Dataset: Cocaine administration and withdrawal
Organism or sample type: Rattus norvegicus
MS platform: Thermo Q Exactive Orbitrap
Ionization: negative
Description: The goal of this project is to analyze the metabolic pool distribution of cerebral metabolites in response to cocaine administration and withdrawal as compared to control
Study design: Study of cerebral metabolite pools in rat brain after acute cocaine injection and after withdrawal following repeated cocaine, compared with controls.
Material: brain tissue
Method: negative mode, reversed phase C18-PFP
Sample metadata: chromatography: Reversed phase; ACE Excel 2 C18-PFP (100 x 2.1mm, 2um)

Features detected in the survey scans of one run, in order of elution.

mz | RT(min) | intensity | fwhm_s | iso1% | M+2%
420.0 | 0.65 | 3.6e4 | 2 | - | -
458.9 | 0.65 | 3.6e4 | 3 | 42 | -
504.8 | 0.65 | 3.5e4 | 3 | - | -
330.0 | 0.65 | 3.4e4 | 4 | - | -
894.8 | 0.65 | 3.4e4 | 6 | - | -
541.8 | 0.65 | 3.3e4 | 5 | - | -
292.1 | 0.65 | 3.3e4 | 4 | - | -
523.8 | 0.65 | 3.3e4 | 3 | - | -
428.8 | 0.65 | 3.3e4 | 2 | - | -
965.8 | 0.65 | 3.2e4 | 3 | - | -
284.0 | 0.65 | 3.1e4 | 3 | - | -
229.0 | 0.65 | 3.1e4 | 2 | - | -
296.0 | 0.65 | 3.0e4 | 2 | - | -
339.0 | 0.65 | 2.9e4 | 4 | - | -
457.8 | 0.65 | 2.8e4 | 3 | - | -
773.8 | 0.65 | 2.8e4 | 2 | - | -
957.9 | 0.65 | 2.7e4 | 4 | - | -
664.8 | 0.65 | 2.6e4 | 2 | - | -
551.9 | 0.65 | 2.6e4 | 4 | - | -
738.0 | 0.65 | 2.6e4 | 2 | - | -
445.9 | 0.65 | 2.6e4 | 4 | - | -
917.7 | 0.65 | 2.6e4 | 3 | - | -
628.0 | 0.65 | 2.6e4 | 4 | - | -
857.8 | 0.65 | 2.6e4 | 2 | 76 | -
774.9 | 0.65 | 2.5e4 | 6 | - | -
942.9 | 0.65 | 2.5e4 | 4 | - | -
981.8 | 0.65 | 2.4e4 | 4 | - | -
916.6 | 0.65 | 2.4e4 | 3 | - | -
747.0 | 0.65 | 2.4e4 | 4 | - | -
692.0 | 0.65 | 2.4e4 | 3 | 52 | -
840.8 | 0.65 | 2.4e4 | 5 | - | -
536.0 | 0.65 | 2.3e4 | 3 | - | -
543.9 | 0.65 | 2.3e4 | 5 | - | -
525.8 | 0.65 | 2.3e4 | 6 | - | -
907.0 | 0.65 | 2.2e4 | 4 | 61 | -
464.9 | 0.65 | 2.2e4 | 3 | - | -
429.8 | 0.65 | 2.2e4 | 2 | - | -
952.8 | 0.65 | 2.2e4 | 4 | - | -
824.9 | 0.65 | 2.2e4 | 4 | - | -
618.9 | 0.65 | 2.1e4 | 5 | - | -
545.9 | 0.65 | 2.1e4 | 5 | - | -
432.9 | 0.65 | 2.1e4 | 5 | - | -
684.0 | 0.65 | 2.1e4 | 3 | - | -
449.0 | 0.65 | 2.1e4 | 5 | - | -
739.8 | 0.65 | 2.1e4 | 2 | - | -
938.8 | 0.65 | 2.1e4 | 2 | 67 | -
522.8 | 0.65 | 2.1e4 | 3 | - | -
418.7 | 0.65 | 2.0e4 | 3 | - | -
733.9 | 0.65 | 2.0e4 | 2 | - | -
695.9 | 0.65 | 2.0e4 | 3 | - | -
912.0 | 0.65 | 2.0e4 | 5 | - | -
503.8 | 0.65 | 2.0e4 | 3 | - | -
748.9 | 0.65 | 2.0e4 | 5 | - | -
635.9 | 0.65 | 1.9e4 | 3 | - | -
589.0 | 0.65 | 1.9e4 | 4 | - | -
630.9 | 0.65 | 1.9e4 | 5 | - | -
810.5 | 0.65 | 1.9e4 | 3 | - | -
865.7 | 0.65 | 1.8e4 | 3 | - | -
598.9 | 0.65 | 1.8e4 | 4 | - | -
561.0 | 0.65 | 1.8e4 | 2 | - | -
978.8 | 0.65 | 1.8e4 | 5 | - | -
677.8 | 0.65 | 1.7e4 | 5 | - | -
569.8 | 0.65 | 1.7e4 | 3 | - | -
631.9 | 0.65 | 1.7e4 | 5 | - | -
871.0 | 0.65 | 1.7e4 | 3 | - | -
538.0 | 0.65 | 1.7e4 | 5 | - | -
575.0 | 0.65 | 1.7e4 | 5 | - | -
668.9 | 0.65 | 1.7e4 | 6 | - | -
771.8 | 0.65 | 1.6e4 | 4 | - | -
696.8 | 0.65 | 1.5e4 | 4 | - | -
283.0 | 0.65 | 4.2e4 | 2 | - | -
398.9 | 0.65 | 4.2e4 | 3 | - | -
252.1 | 0.65 | 4.0e4 | 4 | - | -
404.9 | 0.65 | 4.0e4 | 3 | - | -
291.1 | 0.65 | 3.9e4 | 2 | - | -
388.9 | 0.65 | 3.8e4 | 4 | - | -
419.2 | 0.65 | 3.5e4 | 3 | - | -
393.0 | 0.65 | 3.2e4 | 4 | - | -
922.6 | 0.65 | 3.2e4 | 3 | 59 | -
441.9 | 0.65 | 3.1e4 | 4 | - | -
579.4 | 0.65 | 3.0e4 | 5 | - | -
786.9 | 0.65 | 2.9e4 | 2 | - | -
833.8 | 0.65 | 2.8e4 | 3 | - | -
474.8 | 0.65 | 2.8e4 | 3 | - | -
980.4 | 0.65 | 2.8e4 | 3 | - | -
845.7 | 0.65 | 2.6e4 | 4 | 63 | -
566.0 | 0.65 | 2.6e4 | 4 | - | -
439.0 | 0.65 | 2.5e4 | 4 | - | -
594.9 | 0.65 | 2.5e4 | 3 | - | -
466.8 | 0.65 | 2.5e4 | 3 | - | -
723.9 | 0.65 | 2.4e4 | 4 | 74 | -
994.6 | 0.65 | 2.4e4 | 5 | - | -
535.1 | 0.65 | 2.4e4 | 3 | - | -
791.2 | 0.65 | 2.3e4 | 2 | - | -
516.9 | 0.65 | 2.3e4 | 6 | - | -
207.1 | 0.65 | 2.3e4 | 4 | - | -
948.9 | 0.65 | 2.3e4 | 5 | - | -
557.9 | 0.65 | 2.3e4 | 4 | - | -
679.9 | 0.65 | 2.2e4 | 6 | - | -
622.9 | 0.65 | 2.2e4 | 5 | - | -
